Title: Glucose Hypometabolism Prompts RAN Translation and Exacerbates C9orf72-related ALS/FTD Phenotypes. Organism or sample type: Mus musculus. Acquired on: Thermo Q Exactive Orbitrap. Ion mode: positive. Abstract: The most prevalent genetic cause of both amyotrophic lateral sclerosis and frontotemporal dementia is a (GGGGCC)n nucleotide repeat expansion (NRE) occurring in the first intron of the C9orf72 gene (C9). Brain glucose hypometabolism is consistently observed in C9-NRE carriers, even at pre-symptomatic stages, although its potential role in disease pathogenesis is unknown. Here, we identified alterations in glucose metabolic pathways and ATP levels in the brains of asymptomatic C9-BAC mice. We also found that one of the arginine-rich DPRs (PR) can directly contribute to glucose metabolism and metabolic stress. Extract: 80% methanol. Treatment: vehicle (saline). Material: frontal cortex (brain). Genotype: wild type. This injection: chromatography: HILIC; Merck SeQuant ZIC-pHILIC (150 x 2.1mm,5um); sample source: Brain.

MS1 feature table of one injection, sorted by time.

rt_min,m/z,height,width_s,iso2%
10.66,88.039,2.8e5,11,-
10.66,320.090,1.8e5,10,-
10.66,177.099,1.3e5,6,-
10.66,200.102,1.3e5,8,-
10.66,350.100,1.2e5,12,-
10.66,139.086,6.0e4,24,-
10.66,370.170,5.9e4,11,-
10.66,97.027,5.9e4,7,-
10.66,198.167,4.7e4,8,-
10.66,107.046,4.4e4,7,-
10.68,113.070,2.7e5,11,-
10.68,563.124,1.9e5,8,-
10.68,391.282,1.3e5,30,-
10.68,504.022,1.0e5,6,-
10.68,114.055,9.7e4,14,-
10.68,541.146,8.3e4,15,-
10.68,72.081,6.6e4,8,-
10.68,270.147,6.5e4,13,-
10.68,400.242,6.0e4,16,-
10.70,349.116,4.1e5,28,-
10.70,74.096,3.9e5,29,-
10.70,309.128,3.7e5,11,-
10.70,140.010,1.2e5,4,-
10.70,172.115,1.1e5,29,-
10.70,194.047,1.1e5,6,-
10.70,239.138,1.0e5,10,-
10.70,214.098,9.7e4,10,-
10.70,158.117,8.8e4,28,-
10.72,424.193,4.1e5,7,-
10.72,264.053,3.4e5,11,-
10.72,399.128,2.8e5,7,-
10.72,195.122,1.5e5,53,-
10.72,259.112,1.4e5,8,-
10.72,325.105,1.2e5,9,-
10.74,184.088,4.9e5,9,-
10.74,98.983,3.2e5,12,-
10.74,713.063,1.9e5,6,-
10.74,715.060,1.8e5,6,-
10.74,711.066,1.7e5,6,-
10.74,137.064,1.7e5,12,-
10.74,588.190,1.5e5,10,-
10.74,371.054,1.2e5,14,-
10.74,112.112,6.5e4,18,-
10.76,184.086,5.1e5,14,-
10.76,77.235,6.1e4,7,-
10.76,80.973,4.4e4,9,-
10.78,427.104,4.3e5,13,-
10.78,140.010,2.6e5,11,-
10.78,717.111,1.6e5,14,-
10.78,199.180,1.2e5,30,-
10.80,878.195,2.6e5,11,-
10.80,87.016,2.4e5,14,-
10.80,86.096,1.9e5,23,-
10.80,97.027,1.9e5,9,-
10.80,553.116,1.4e5,12,-
10.80,420.100,6.3e4,17,-
10.82,218.113,1.9e5,12,-
10.82,351.076,1.7e5,14,-
10.82,374.065,6.2e4,12,-
10.84,184.091,3.7e5,12,-
10.84,427.049,2.8e5,6,-
10.84,452.042,2.7e5,9,-
10.84,166.097,1.3e5,12,-
10.84,194.048,1.1e5,10,-
10.84,315.141,1.1e5,11,-
10.84,386.024,9.8e4,14,-
10.84,593.102,6.2e4,13,-
10.86,124.075,8.4e4,35,-
10.88,156.041,3.0e5,13,-
10.88,184.096,2.2e5,15,-
10.88,339.107,1.9e5,7,-
10.90,336.138,2.5e5,12,-
10.90,233.112,1.9e5,12,-
10.90,513.137,1.8e5,17,-
10.90,198.075,1.4e5,6,-
10.90,677.132,1.1e5,15,-
10.90,288.073,1.1e5,12,-
10.90,132.071,1.0e5,8,-
10.90,415.193,8.2e4,6,-
10.90,124.039,6.8e4,8,-
10.90,172.168,6.1e4,7,-
10.92,340.026,3.7e5,18,-
10.92,215.102,3.3e5,11,-
10.92,219.097,3.0e5,10,-
10.92,76.021,1.1e5,6,-
10.92,132.081,9.2e4,17,-
10.92,400.242,7.4e4,12,-
10.92,122.026,6.1e4,12,-
10.92,169.097,3.5e4,12,-
10.94,175.082,4.1e5,11,-
10.94,233.125,1.3e5,8,-
10.94,134.080,8.4e4,37,-
10.94,127.061,8.3e4,9,-
10.94,266.122,7.7e4,12,-
10.94,120.080,6.8e4,11,-
10.94,170.096,6.6e4,15,-
10.94,155.117,6.4e4,6,-
10.94,153.065,6.0e4,6,-
10.94,402.143,4.7e4,6,-
10.94,126.091,2.5e4,8,-
